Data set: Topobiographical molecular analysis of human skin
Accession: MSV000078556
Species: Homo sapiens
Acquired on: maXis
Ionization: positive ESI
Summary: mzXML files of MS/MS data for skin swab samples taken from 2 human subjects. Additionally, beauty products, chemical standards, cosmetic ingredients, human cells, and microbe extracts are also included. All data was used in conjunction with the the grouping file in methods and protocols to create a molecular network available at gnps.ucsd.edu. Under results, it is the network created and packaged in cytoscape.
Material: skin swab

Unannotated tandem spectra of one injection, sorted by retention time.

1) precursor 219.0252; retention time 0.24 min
<pre>
219.0252 (100)
176.0438 (9)
203.0510 (7)
202.0124 (5)
170.0367 (5)
122.0826 (5)
202.1169 (5)
200.0417 (4)
192.0532 (4)
191.0384 (4)
</pre>

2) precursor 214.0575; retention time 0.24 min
<pre>
214.0580 (100)
110.0712 (14)
192.0518 (12)
195.0857 (8)
197.0410 (4)
122.0682 (4)
185.0456 (4)
138.0652 (3)
144.0363 (3)
200.0364 (3)
</pre>

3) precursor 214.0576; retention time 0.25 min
<pre>
214.0579 (100)
110.0707 (8)
183.0460 (3)
125.9833 (3)
174.0235 (3)
192.0544 (3)
152.0299 (2)
122.0700 (2)
167.0900 (2)
195.0872 (2)
</pre>

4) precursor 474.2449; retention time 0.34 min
<pre>
132.1010 (100)
163.0749 (41)
105.0341 (22)
387.0706 (9)
130.0494 (9)
133.1039 (7)
343.1430 (7)
134.0422 (7)
115.0854 (6)
242.0847 (6)
</pre>

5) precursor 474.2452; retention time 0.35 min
<pre>
132.1015 (100)
163.0744 (47)
133.1047 (18)
343.1577 (12)
105.0328 (9)
176.1025 (7)
134.1004 (7)
164.0768 (6)
276.0373 (6)
274.0853 (5)
</pre>

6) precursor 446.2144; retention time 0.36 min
<pre>
132.1006 (100)
106.0491 (17)
149.0577 (16)
163.0763 (11)
133.1049 (9)
290.0747 (8)
374.0163 (7)
114.0583 (7)
105.0320 (6)
444.2166 (5)
</pre>

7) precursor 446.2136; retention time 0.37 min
<pre>
132.1006 (100)
149.0578 (11)
133.1023 (10)
105.0325 (6)
175.1124 (5)
134.1050 (5)
260.0827 (5)
315.1310 (5)
213.0264 (4)
314.1382 (4)
</pre>

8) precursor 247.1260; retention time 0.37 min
<pre>
118.0856 (100)
247.1298 (74)
132.1005 (40)
130.0484 (40)
230.1009 (19)
119.0881 (15)
120.0634 (15)
229.1211 (15)
116.0693 (13)
231.0959 (11)
</pre>

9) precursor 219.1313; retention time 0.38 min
<pre>
132.1010 (100)
219.1312 (28)
130.0479 (21)
217.0834 (10)
133.1026 (9)
201.1170 (7)
132.0399 (7)
217.1190 (7)
176.1154 (6)
174.0754 (6)
</pre>

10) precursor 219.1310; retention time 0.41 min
<pre>
132.1021 (100)
219.1310 (23)
176.1161 (14)
130.0477 (8)
175.0851 (6)
133.1044 (5)
91.0537 (5)
183.1025 (5)
161.0135 (5)
182.0774 (4)
</pre>

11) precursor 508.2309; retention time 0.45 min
<pre>
166.0843 (100)
120.0793 (90)
167.0865 (23)
163.0738 (16)
131.0447 (11)
107.0501 (11)
121.0809 (9)
343.1544 (8)
422.9678 (7)
105.0334 (7)
</pre>

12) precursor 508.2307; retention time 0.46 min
<pre>
166.0857 (100)
120.0809 (66)
163.0747 (23)
167.0880 (14)
131.0470 (9)
197.0782 (7)
121.0834 (6)
107.0480 (6)
105.0314 (6)
103.0513 (5)
</pre>
